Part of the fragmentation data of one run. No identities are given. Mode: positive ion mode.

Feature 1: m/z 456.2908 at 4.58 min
94.0020 3
112.0158 12
120.0564 3
122.0000 41
140.0117 100
141.0159 10
159.0985 3

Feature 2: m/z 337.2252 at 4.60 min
67.0254 1
79.0275 1
81.0418 1
83.0575 1
84.0547 1
97.0742 1
105.0463 1
112.0635 1
119.0565 1
135.0569 1
176.1225 1
179.0491 1
181.0344 1
181.0677 1
195.0822 1
217.0625 1
218.0656 1
223.0482 1
224.0530 1
225.0976 1
241.0575 4
242.0657 1
259.0740 5
260.0788 1
277.0866 1
294.2283 1
335.2095 13
337.2251 100

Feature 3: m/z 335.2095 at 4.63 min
81.0409 2
107.0593 3
130.9794 3
159.1000 2
175.0879 2
176.1243 6
177.1272 2
209.0302 3
215.0456 2
217.0571 2
223.0480 3
229.0629 3
241.0621 4
247.0685 5
259.0747 2
277.0849 3
315.1752 2
333.1916 3
335.2095 100

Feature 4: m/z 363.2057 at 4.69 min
154.9202 4
261.0812 3
273.1869 4
313.1697 9
331.1783 24
347.1438 4
361.1949 4
363.2052 100

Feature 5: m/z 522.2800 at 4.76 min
81.0422 5
88.0123 7
95.0593 5
98.9579 7
106.0245 4
109.0758 6
121.0763 3
123.0928 3
135.0952 3
154.9902 12
173.0016 15
245.2121 5
263.2225 11
264.2257 4
337.2637 100
338.2677 25
339.2705 4
350.2596 14

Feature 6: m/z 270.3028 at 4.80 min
98.9486 2
158.9061 3
184.1855 5
186.2037 36
187.2023 3
270.3036 100

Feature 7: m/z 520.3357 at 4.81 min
124.9746 4
184.0546 100
185.0548 3
207.9817 5
337.2620 13
386.2448 4
431.2744 16
432.2717 4
518.3309 6

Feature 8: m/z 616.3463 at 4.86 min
122.0364 12
140.0483 7
152.0503 8
170.0609 7
188.0730 35
189.0766 3
206.0855 7
220.0211 6
276.0522 3
294.0605 6
313.2630 100
314.2663 26
315.2639 4
455.9856 3
477.9840 3
514.2884 12
515.2933 6
532.2999 34
533.3057 8
540.0005 6
580.3260 4

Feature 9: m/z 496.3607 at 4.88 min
144.0796 4
154.9905 5
236.1344 100
237.1380 12
313.2625 30
314.2658 6
478.3494 17
479.3518 6
496.3598 87

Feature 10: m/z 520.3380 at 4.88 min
86.0688 8
104.0821 31
124.9772 6
184.0541 96
185.0683 5
286.1247 3
313.2646 19
337.2607 5
415.2178 7
415.2787 21
423.3189 8
431.2707 100
432.2762 32
433.2292 21
433.2764 5
434.2253 5
502.3238 5
518.3426 25
520.3365 21

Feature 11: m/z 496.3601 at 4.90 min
144.0790 4
154.9891 5
236.1344 100
237.1378 11
313.2643 19
314.2717 5
478.3491 12
479.3547 4
496.3593 65

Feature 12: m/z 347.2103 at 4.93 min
81.0450 35
167.0237 24
199.0460 25
243.0832 24
347.2109 100

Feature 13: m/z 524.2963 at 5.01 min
88.0115 6
95.0592 7
97.0763 5
98.9569 6
106.0252 4
154.9894 21
173.0028 18
265.2385 4
339.2802 100
340.2855 29
352.2751 11

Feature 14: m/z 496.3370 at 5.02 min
144.0796 4
184.0545 7
236.1346 100
237.1396 8
480.3638 14

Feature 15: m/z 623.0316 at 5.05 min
269.9227 4
331.9456 7
351.9488 6
353.9466 4
373.9585 4
393.9632 15
413.9706 10
415.9678 9
455.9818 12
457.9788 6
475.9918 17
477.9856 28
478.9813 4
540.0040 76
541.0037 10
558.0154 28
623.0304 100

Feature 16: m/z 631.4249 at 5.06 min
317.1680 36
318.1725 8
335.1795 100
336.1834 21
353.1908 56
354.1952 10

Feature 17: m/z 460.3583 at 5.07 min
144.0815 5
194.9855 4
236.1346 100
237.1383 11
337.2654 6
338.2664 3
442.3473 14
443.3526 4
457.2292 10
458.2284 7
460.3589 61

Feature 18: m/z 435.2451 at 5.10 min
81.0420 16
94.0481 5
95.0585 28
97.0742 7
98.9581 57
107.0607 10
109.0770 17
121.0780 11
123.0930 13
133.0777 14
137.0724 7
147.0943 6
149.1117 5
154.9897 87
161.1124 13
163.1267 9
165.1454 4
173.0000 13
175.1294 5
189.1497 4
207.1578 5
245.2115 12
263.2234 29
264.2276 9
319.2543 6
337.2637 100
338.2646 17
339.2740 5

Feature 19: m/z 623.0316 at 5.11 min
289.9312 6
291.9263 5
311.9354 4
331.9467 8
351.9499 6
393.9628 16
413.9714 13
415.9657 10
455.9822 16
475.9897 18
477.9848 30
540.0031 73
541.0031 8
558.0157 25
559.0143 4
623.0311 100

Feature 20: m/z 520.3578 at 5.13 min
104.0813 9
124.9758 3
184.0550 35
317.1965 5
333.1650 4
417.2887 13
418.2921 6
433.2872 100
434.2917 20
435.2924 4
461.2831 4
473.1965 4
504.3361 3
520.3587 16

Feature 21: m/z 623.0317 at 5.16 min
289.9297 6
331.9441 9
351.9502 5
393.9626 16
413.9699 10
415.9683 8
455.9825 16
457.9796 5
475.9896 16
477.9857 28
540.0049 85
541.0025 9
558.0131 27
623.0328 100

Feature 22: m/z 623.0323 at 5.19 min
289.9326 4
290.9151 5
331.9445 7
351.9502 9
393.9616 16
413.9695 11
415.9669 11
455.9830 14
457.9763 5
475.9899 15
477.9862 32
540.0051 79
540.9999 6
558.0148 22
623.0319 100

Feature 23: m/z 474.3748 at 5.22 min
144.0795 6
162.0928 4
236.1342 100
237.1382 12
238.1367 3
319.1854 5
337.1952 11
456.3655 7
474.3729 27

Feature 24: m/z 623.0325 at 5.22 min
289.9304 4
321.2297 75
322.2325 38
323.2355 6
331.9437 6
351.9509 6
353.9474 4
373.9568 4
393.9618 14
413.9714 9
415.9651 12
455.9834 11
475.9905 15
477.9840 30
540.0034 70
541.0081 9
558.0156 28
559.0217 4
623.0317 100

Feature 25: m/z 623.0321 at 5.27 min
269.9231 4
287.9350 4
321.2303 6
331.9449 6
351.9497 5
393.9656 14
413.9718 11
415.9657 9
455.9832 15
457.9804 5
475.9918 15
477.9862 29
478.9856 4
540.0045 71
541.0071 9
558.0140 21
623.0322 100

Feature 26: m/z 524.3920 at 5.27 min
144.0826 7
236.1344 100
237.1372 9
339.2836 3
506.3810 17
507.3861 5
524.3925 86

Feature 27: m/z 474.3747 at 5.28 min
144.0806 5
236.1344 100
237.1377 11
456.3633 14
457.3665 5
474.3743 67

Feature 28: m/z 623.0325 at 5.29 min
331.9454 6
351.9520 7
354.9289 4
393.9638 14
413.9719 9
415.9665 11
455.9809 14
475.9884 15
477.9841 28
478.9852 5
540.0034 83
541.0042 11
558.0142 25
559.0156 4
623.0316 100

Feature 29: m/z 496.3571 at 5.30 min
162.0933 3
236.1344 100
237.1380 6
353.2949 5
409.2862 25
410.2894 9
482.3819 13
496.3571 4

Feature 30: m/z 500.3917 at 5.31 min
144.0798 4
236.1345 100
237.1373 11
482.3794 9
483.3814 3
500.3915 38

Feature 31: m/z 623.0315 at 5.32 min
289.9326 4
331.9416 4
351.9522 6
393.9634 15
413.9710 10
415.9641 8
455.9824 14
457.9769 4
475.9886 13
477.9865 28
540.0034 78
541.0082 10
558.0131 26
623.0312 100

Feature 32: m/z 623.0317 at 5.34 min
269.9221 5
289.9282 8
331.9438 11
351.9503 9
373.9559 4
393.9628 17
395.9605 4
413.9708 13
415.9701 10
455.9816 20
457.9786 7
475.9902 20
477.9857 30
540.0032 81
541.0095 10
558.0153 27
623.0310 100

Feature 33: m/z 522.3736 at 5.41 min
223.0845 5
337.2657 5
341.2036 5
419.3096 14
420.3043 6
435.3002 100
436.3049 33
437.3044 5
463.2909 6
476.2108 8
476.3499 5
522.3729 30

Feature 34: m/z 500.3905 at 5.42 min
144.0816 6
236.1344 100
237.1377 15
238.1448 4
438.3936 6
482.3832 14
483.3759 6
498.3755 4
500.3918 90

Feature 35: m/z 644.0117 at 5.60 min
333.2310 13
343.2134 100
344.2167 27
345.2219 10
355.2123 5
641.4009 4
644.0164 5

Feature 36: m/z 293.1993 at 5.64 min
67.0237 4
79.0252 6
81.0417 11
91.0278 7
93.0435 14
95.0228 100
95.0593 9
105.0452 4
107.0233 14
107.0595 7
109.0779 4
121.0399 6
121.0771 13
131.0616 17
133.0428 5
135.0948 6
145.0789 17
147.0584 7
147.0939 4
149.0750 51
150.0772 7
151.0927 4
159.0956 5
163.0911 32
191.0890 8
209.1000 16
275.1898 5
293.1987 7

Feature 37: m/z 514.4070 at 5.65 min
144.0789 7
236.1339 100
237.1361 11
496.3970 21
497.4029 5
514.4075 98

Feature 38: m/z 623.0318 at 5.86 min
125.9702 3
309.9411 3
331.9440 9
351.9507 5
352.9344 4
393.9631 19
413.9706 12
415.9686 9
455.9808 12
475.9899 13
477.9849 24
540.0038 72
541.0026 8
558.0157 22
623.0323 100

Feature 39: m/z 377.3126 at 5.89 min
93.0437 4
95.0583 5
107.0619 6
121.0779 3
123.0939 3
129.0487 3
142.0557 8
144.0734 4
149.1102 14
155.0651 4
157.0802 100
158.0840 9
159.0964 50
160.0997 7
171.0985 9
183.0967 5
185.1119 4
197.1159 11
211.1314 3
237.1475 3
251.1671 3
253.1815 5
377.3115 67

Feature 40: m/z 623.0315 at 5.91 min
289.9307 7
290.9148 4
331.9414 12
349.9566 4
351.9529 6
352.9336 5
373.9544 5
391.9653 4
393.9634 15
413.9684 10
415.9665 11
455.9831 19
457.9816 5
475.9901 15
477.9860 32
478.9915 5
540.0033 83
541.0112 10
558.0129 26
623.0317 100

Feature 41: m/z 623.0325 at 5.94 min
248.9668 4
289.9293 5
290.9171 4
331.9435 9
333.9410 4
351.9532 8
393.9647 22
395.9586 5
413.9720 13
415.9669 12
455.9827 22
457.9767 6
475.9902 14
477.9859 35
540.0038 84
541.0037 8
558.0136 30
623.0311 100

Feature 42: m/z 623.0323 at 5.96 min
125.9677 4
289.9324 6
329.9492 6
331.9441 10
351.9534 6
393.9631 17
413.9709 14
415.9671 10
455.9831 19
457.9767 8
475.9891 17
477.9846 33
540.0047 87
541.0066 10
558.0137 31
623.0325 100

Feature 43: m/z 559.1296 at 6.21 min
301.1996 18
302.2061 3
357.0590 8
559.1297 100

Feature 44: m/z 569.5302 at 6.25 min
74.9990 10
299.2299 5
317.2425 13
551.5164 15
569.5308 100

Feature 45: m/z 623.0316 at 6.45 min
269.9251 4
331.9425 9
351.9513 5
353.9474 5
393.9636 14
413.9689 12
415.9643 13
455.9856 14
457.9817 7
475.9915 16
477.9843 31
478.9861 4
540.0040 77
541.0079 10
558.0158 25
623.0327 100

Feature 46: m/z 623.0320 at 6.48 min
167.9800 4
269.9226 4
289.9326 5
290.9153 4
311.9376 5
329.9465 4
331.9450 14
333.9417 4
351.9527 5
353.9518 4
393.9625 18
395.9604 5
413.9714 13
415.9663 10
455.9827 17
457.9787 5
475.9903 17
477.9868 37
478.9853 6
540.0056 83
541.0056 11
558.0158 30
623.0310 100

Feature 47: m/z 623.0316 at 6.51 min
289.9325 5
331.9456 5
351.9523 6
353.9451 4
373.9564 4
393.9622 17
413.9752 10
415.9665 12
455.9839 12
457.9710 4
475.9897 15
477.9848 29
540.0037 80
541.0053 7
558.0154 24
623.0322 100

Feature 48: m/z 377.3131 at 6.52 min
95.0584 4
107.0608 4
122.0821 8
137.1077 4
142.0556 6
149.1123 6
157.0810 100
158.0839 11
159.0960 51
160.1051 7
163.1272 4
171.0998 14
173.1108 4
183.0974 4
185.1222 6
253.1795 5
377.3136 91

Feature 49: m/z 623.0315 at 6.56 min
331.9430 11
351.9531 8
353.9456 4
393.9622 19
411.9733 4
413.9713 10
415.9646 13
455.9820 20
475.9881 23
476.9948 5
477.9872 32
540.0035 84
541.0059 10
558.0123 29
623.0319 100

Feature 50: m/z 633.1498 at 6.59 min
225.0452 2
269.9781 2
283.0379 3
299.0536 2
300.0482 2
301.0484 3
357.0525 3
631.4545 2
633.1498 100

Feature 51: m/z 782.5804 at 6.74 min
184.0543 10
780.5671 5
782.5811 100

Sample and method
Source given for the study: Several mushrooms species
Instrument: impact HD
Material: mushroom fruiting body tissue
Setting: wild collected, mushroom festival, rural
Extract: methanol
Study: Mount Pisgah Mushrooms 2019 Samples
Repository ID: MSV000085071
